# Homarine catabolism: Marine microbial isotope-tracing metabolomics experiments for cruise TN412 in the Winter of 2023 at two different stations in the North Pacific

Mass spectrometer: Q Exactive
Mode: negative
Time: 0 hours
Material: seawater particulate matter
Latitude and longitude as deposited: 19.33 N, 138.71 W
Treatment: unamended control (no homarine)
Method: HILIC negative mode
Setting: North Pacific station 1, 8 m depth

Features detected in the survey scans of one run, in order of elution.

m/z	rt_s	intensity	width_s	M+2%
126.986	504	4.8e4	16	-
188.092	504	3.8e4	8	-
61.009	505	4.9e4	8	-
61.004	506	5.5e4	16	-
302.001	506	4.9e4	13	-
255.982	508	7.9e4	18	-
133.050	508	7.1e4	6	-
135.970	510	6.7e4	34	-
80.916	510	3.0e4	4	-
65.013	511	7.0e4	5	-
156.942	511	3.3e4	8	-
417.976	512	4.2e4	6	-
139.016	513	2.1e5	11	-
132.056	513	7.6e4	13	-
109.005	513	5.5e4	8	-
164.035	513	4.3e4	32	-
144.029	513	4.0e4	6	-
339.904	515	6.7e4	34	-
212.877	516	4.4e4	27	-
136.039	518	3.1e4	7	-
107.035	519	9.9e4	7	-
204.913	520	3.0e4	17	-
170.996	520	1.3e5	108	-
148.025	522	4.3e4	24	-
163.061	522	3.1e4	6	-
124.066	522	2.8e4	10	-
123.901	523	3.9e4	31	-
96.984	523	2.8e4	9	-
312.012	524	1.1e5	6	-
238.128	524	4.0e4	14	-
61.027	525	7.2e4	10	-
293.176	525	5.3e4	49	-
119.034	525	4.7e4	15	-
295.974	526	5.5e4	15	-
417.976	529	4.5e4	11	-
109.040	530	1.1e5	11	-
61.004	530	5.7e4	17	-
74.024	530	3.4e4	8	-
146.045	531	1.5e5	9	-
180.052	531	1.2e5	12	-
141.001	532	1.2e5	10	-
134.972	532	3.5e4	9	-
377.983	532	8.1e4	7	-
123.901	532	3.8e4	31	-
228.070	532	3.7e4	6	-
106.040	534	2.2e5	4	-
226.951	535	3.0e4	5	-
141.000	539	1.1e5	16	-
355.099	539	4.2e4	15	-
146.965	540	2.2e5	6	-
188.939	540	1.9e5	83	-
96.959	540	1.5e5	7	-
294.904	540	1.0e5	43	-
156.942	541	6.0e4	44	-
172.023	542	1.5e5	13	-
61.027	542	7.5e4	8	-
95.975	542	7.2e4	35	-
133.015	542	5.5e4	12	-
406.903	542	5.3e4	42	-
212.017	543	1.0e5	25	-
175.061	543	4.4e4	7	-
361.068	543	3.0e4	5	-
144.975	544	7.0e4	37	-
277.989	544	4.3e4	8	-
129.055	544	3.8e4	53	-
124.065	544	3.3e4	10	-
238.128	544	3.2e4	6	-
96.976	545	1.2e5	107	-
132.056	545	5.3e4	14	-
164.035	545	4.4e4	11	-
95.979	546	1.7e5	78	-
102.055	546	1.0e5	91	-
61.036	547	8.0e4	13	-
214.081	548	1.8e5	9	-
61.017	548	1.7e5	6	-
328.926	548	4.2e4	6	-
355.098	548	3.6e4	7	-
96.984	548	3.2e4	15	-
194.939	549	5.9e4	42	-
148.025	549	4.1e4	28	-
204.913	549	3.2e4	17	-
199.170	552	4.3e4	13	-
174.954	552	3.9e4	34	-
119.034	552	3.8e4	18	-
173.957	553	6.4e4	58	-
222.915	554	5.4e4	32	-
283.629	554	4.3e4	6	-
101.980	554	5.9e4	10	-
417.975	554	3.9e4	10	-
400.868	554	3.6e4	8	-
161.045	554	3.2e4	5	-
228.932	555	2.1e5	190	-
154.947	556	1.8e5	56	-
253.093	556	1.5e5	11	-
79.956	556	4.6e4	28	-
232.924	556	3.3e4	5	-
116.071	557	8.4e4	13	-
65.013	557	5.3e4	15	-
293.176	557	4.5e4	22	-
328.926	557	4.4e4	9	-
78.966	557	2.8e4	5	-
124.017	557	2.8e4	9	-
127.947	557	2.6e4	7	-
206.046	558	1.3e5	125	-
155.946	559	2.7e4	4	-
151.025	561	1.1e5	14	-
234.932	561	2.9e4	6	-
333.019	562	4.1e4	4	-
146.045	563	1.0e5	11	-
165.894	564	1.2e5	7	-
163.896	565	1.3e5	5	-
120.908	566	6.2e4	9	-
201.113	566	4.3e4	5	-
61.002	566	2.1e5	3	-
269.961	566	5.9e4	5	-
101.060	567	1.7e5	156	-
228.070	567	6.1e4	15	-
267.963	567	5.3e4	9	-
283.630	567	5.2e4	7	-
169.849	567	4.9e4	6	-
356.876	569	1.2e5	7	-
118.910	569	8.1e4	11	-
148.112	569	6.3e4	20	-
83.024	570	1.5e5	6	-
393.913	570	7.6e4	10	-
162.901	570	5.5e4	10	-
61.036	571	1.1e5	27	-
388.639	571	7.4e4	7	-
171.138	571	4.5e4	19	-
296.689	572	2.2e5	28	-
290.007	572	1.6e5	34	-
61.027	572	1.3e5	19	-
109.040	572	1.1e5	6	-
294.690	572	1.0e5	9	-
91.029	572	9.0e4	8	-
303.681	572	8.6e4	5	-
157.051	574	4.4e4	13	-
141.001	575	1.4e5	40	-
392.819	575	8.6e4	9	-
226.946	576	7.0e4	15	-
266.734	576	6.7e4	6	-
61.017	576	1.9e5	10	-
80.902	576	8.9e4	15	-
101.023	576	7.7e4	22	-
205.900	578	1.3e5	23	-
274.823	578	1.2e5	17	-
138.019	578	6.8e4	6	-
374.869	578	5.9e4	21	-
175.871	578	1.7e5	15	-
371.776	578	9.6e4	12	-
98.024	578	9.3e4	20	-
376.867	578	7.9e4	17	-
176.904	578	6.4e4	12	-
262.739	579	1.5e5	23	-
375.771	579	8.8e4	15	-
260.741	579	5.4e4	10	-
178.844	580	1.3e5	11	-
80.929	580	9.2e4	16	-
151.060	581	1.5e5	12	-
276.821	581	1.3e5	15	-
373.773	581	8.5e4	15	-
184.007	581	6.8e4	7	-
207.898	581	6.2e4	12	-
230.987	582	2.0e5	12	-
267.920	582	2.0e5	16	-
93.045	582	7.3e4	5	-
263.924	583	1.6e5	14	-
179.867	583	1.4e5	18	-
137.035	583	9.2e4	16	-
124.063	583	4.6e4	13	-
292.005	584	1.9e5	30	-
180.842	584	1.2e5	25	-
220.894	585	1.2e5	31	-
61.027	585	1.1e5	20	-
174.906	585	6.3e4	8	-
114.055	585	6.0e4	6	-
300.684	586	1.3e5	24	-
169.849	586	7.9e4	25	-
212.132	586	7.1e4	89	-
216.898	587	1.5e5	27	-
264.737	587	1.4e5	24	-
94.992	588	1.5e5	43	-
393.913	588	9.7e4	15	-
95.975	589	6.0e4	8	-
226.943	589	4.5e4	16	-
83.024	590	1.3e5	13	-
203.903	590	7.9e4	10	-
298.686	591	2.0e5	29	-
390.821	591	5.3e4	13	-
151.039	591	5.1e4	17	-
215.068	592	7.4e4	7	-
212.017	592	6.2e4	48	-
171.138	592	5.7e4	22	-
390.638	592	4.2e4	11	-
284.733	593	1.6e5	29	-
356.876	593	1.4e5	12	-
286.731	593	1.3e5	29	-
294.690	593	6.5e4	14	-
360.872	593	5.4e4	8	-
358.874	594	1.3e5	14	-
388.640	594	8.2e4	10	-
283.630	594	5.2e4	11	-
354.878	594	8.0e4	7	-
288.790	595	8.1e4	6	-
222.817	595	7.1e4	7	-
148.025	595	4.8e4	8	-
137.940	596	5.8e4	60	-
117.018	596	3.9e4	8	-
171.066	598	8.5e4	12	-
283.638	598	5.7e4	50	-
330.862	598	4.8e4	15	-
143.107	599	1.2e5	69	-
120.908	599	9.9e4	22	-
162.900	599	5.1e4	11	-
256.236	600	7.6e4	26	-
224.875	600	5.8e4	16	-
226.873	600	5.5e4	15	-
164.898	600	5.0e4	13	-
74.992	600	3.3e4	8	-
118.910	601	1.1e5	22	-
337.906	601	9.8e4	17	-
267.963	601	7.6e4	13	-
211.277	601	4.6e4	21	-
339.904	601	4.5e4	7	-
222.915	601	3.7e4	14	-
217.108	601	3.5e4	8	-
165.894	602	1.2e5	18	-
61.027	602	7.4e4	45	-
80.011	602	6.3e4	26	-
179.034	602	5.0e4	11	-
127.076	602	3.8e4	8	-
272.019	603	5.1e4	12	-
162.959	604	1.3e5	13	-
121.028	604	1.2e5	108	-
269.961	604	8.1e4	13	-
86.024	604	4.0e4	11	-
61.002	605	1.8e5	7	-
90.970	605	1.5e5	30	-
163.896	605	1.4e5	13	-
188.939	605	1.1e5	16	-
228.932	605	9.1e4	14	-
332.860	605	5.7e4	14	-
335.017	605	5.6e4	13	-
166.957	605	5.3e4	17	-
114.935	605	3.4e4	9	-
122.967	606	1.3e5	15	-
154.947	606	7.3e4	15	-
194.939	606	4.0e4	5	-
172.970	606	2.6e4	10	-
312.012	608	5.5e4	15	-
117.018	608	3.8e4	7	-
172.957	609	1.7e5	14	-
100.985	609	1.4e5	19	-
253.093	609	1.1e5	10	-
206.046	609	8.0e4	17	-
333.019	609	5.5e4	9	-
71.013	609	7.0e4	18	-
123.901	610	5.8e4	13	-
180.926	610	4.9e4	4	-
199.170	610	2.8e4	8	-
346.872	611	4.6e4	12	-
235.121	612	4.2e4	11	-
165.019	613	8.6e4	33	-
224.013	613	6.2e4	9	-
93.044	614	9.3e4	9	-
74.961	614	6.2e4	32	-
148.025	615	4.7e4	18	-
135.970	615	4.4e4	25	-
226.940	615	2.9e4	12	-
151.039	616	3.9e4	5	-
212.877	617	4.7e4	23	-
242.104	618	6.4e4	21	-
328.169	618	5.2e4	17	-
125.096	618	5.2e4	8	-
161.045	618	4.9e4	13	-
199.170	618	4.0e4	23	-
157.011	618	3.7e4	14	-
157.908	619	7.4e4	18	-
284.268	619	5.1e4	53	-
223.074	619	4.6e4	4	-
218.896	619	4.4e4	9	-
140.071	619	4.3e4	19	-
106.040	620	1.7e5	10	-
182.929	620	5.6e4	10	-
324.009	621	7.8e4	9	-
166.835	621	5.1e4	23	-
179.055	621	4.3e4	34	-
163.061	621	4.1e4	9	-
326.007	622	6.4e4	10	-
116.892	622	3.3e4	14	-
210.932	622	1.7e5	18	-
170.996	622	8.7e4	24	-
179.035	622	8.0e4	7	-
150.055	622	6.9e4	9	-
130.956	622	6.4e4	13	-
280.060	622	5.7e4	11	-
332.916	622	4.8e4	12	-
135.044	622	4.2e4	11	-
212.960	622	4.2e4	10	-
146.024	622	4.2e4	39	-
136.862	622	2.7e4	5	-
166.036	623	1.2e5	11	-
132.029	623	9.8e4	10	-
150.886	623	9.7e4	21	-
119.946	623	7.9e4	17	-
174.946	623	3.6e4	12	-
290.007	623	3.3e4	8	-
79.956	623	3.2e4	12	-
164.839	624	1.0e5	20	-
306.013	624	6.3e4	18	-
312.909	624	6.3e4	21	-
363.972	624	4.7e4	20	-
114.895	624	4.7e4	17	-
314.905	624	4.4e4	13	-
223.029	624	3.7e4	8	-
208.845	624	3.6e4	20	-
172.948	624	3.5e4	8	-
128.900	624	3.3e4	10	-
128.034	624	2.9e4	9	-
115.075	625	1.5e5	23	-
134.894	625	1.4e5	28	-
162.842	625	1.1e5	21	-
132.867	625	9.4e4	54	-
155.910	625	8.9e4	17	-
156.997	625	8.8e4	10	-
210.842	625	5.4e4	20	-
232.925	625	5.2e4	11	-
258.921	625	5.0e4	18	-
209.934	625	4.2e4	20	-
275.078	625	4.0e4	13	-
286.912	626	1.0e5	19	-
330.919	626	9.5e4	15	-
154.993	626	8.1e4	8	-
128.998	626	6.6e4	21	-
136.891	626	5.7e4	24	-
270.798	626	5.0e4	18	-
288.909	626	4.9e4	11	-
111.019	626	4.4e4	11	-
130.995	626	4.4e4	16	-
143.070	626	2.5e4	24	-
140.872	627	1.4e5	19	-
268.801	627	5.9e4	18	-
188.092	627	5.6e4	18	-
177.040	627	2.6e4	6	-
204.986	627	2.5e4	7	-
169.098	628	1.4e5	23	-
361.975	628	4.3e4	20	-
408.900	629	5.5e4	16	-
156.990	629	3.7e4	7	-
138.032	629	3.0e4	17	-
95.975	630	9.4e4	21	-
152.883	630	9.1e4	23	-
304.016	630	7.5e4	22	-
134.864	630	6.7e4	24	-
108.901	630	4.9e4	30	-
105.018	631	1.1e5	10	-
143.045	631	5.1e4	8	-
171.138	631	4.0e4	20	-
110.898	631	3.7e4	21	-
81.045	631	3.4e4	17	-
262.784	631	2.1e4	7	-
135.944	632	1.3e5	56	-
127.050	632	6.5e4	12	-
78.958	632	2.5e4	7	-
205.075	632	2.4e4	5	-
144.869	633	2.1e5	25	-
196.065	633	1.5e5	40	-
154.880	633	4.1e4	24	-
212.877	633	3.5e4	23	-
211.277	633	3.3e4	18	-
226.938	633	3.0e4	21	-
157.011	634	3.5e4	15	-
134.883	634	2.4e4	12	-
146.866	635	2.2e5	24	-
148.863	635	7.5e4	23	-
117.018	635	7.4e4	10	-
328.925	635	4.3e4	17	-
130.956	635	3.2e4	6	-
195.811	635	1.4e5	5	-
197.808	635	1.4e5	6	-
160.841	635	1.1e5	5	-
162.838	635	8.7e4	6	-
96.959	635	4.4e4	14	-
137.035	635	2.3e4	8	-
148.025	635	2.2e4	11	-
107.035	636	8.3e4	4	-
288.909	636	2.1e4	6	-
155.011	637	9.4e4	10	-
115.003	637	2.7e4	8	-
86.024	637	2.3e4	19	-
61.036	638	5.4e4	17	-
114.019	638	2.5e4	11	-
61.001	639	1.4e5	5	-
117.018	639	8.9e4	5	-
95.979	640	6.1e4	23	-
110.925	640	2.3e4	17	-
65.013	641	6.1e4	10	-
128.900	641	2.0e4	5	-
109.040	644	5.4e4	33	-
92.024	644	4.5e4	9	-
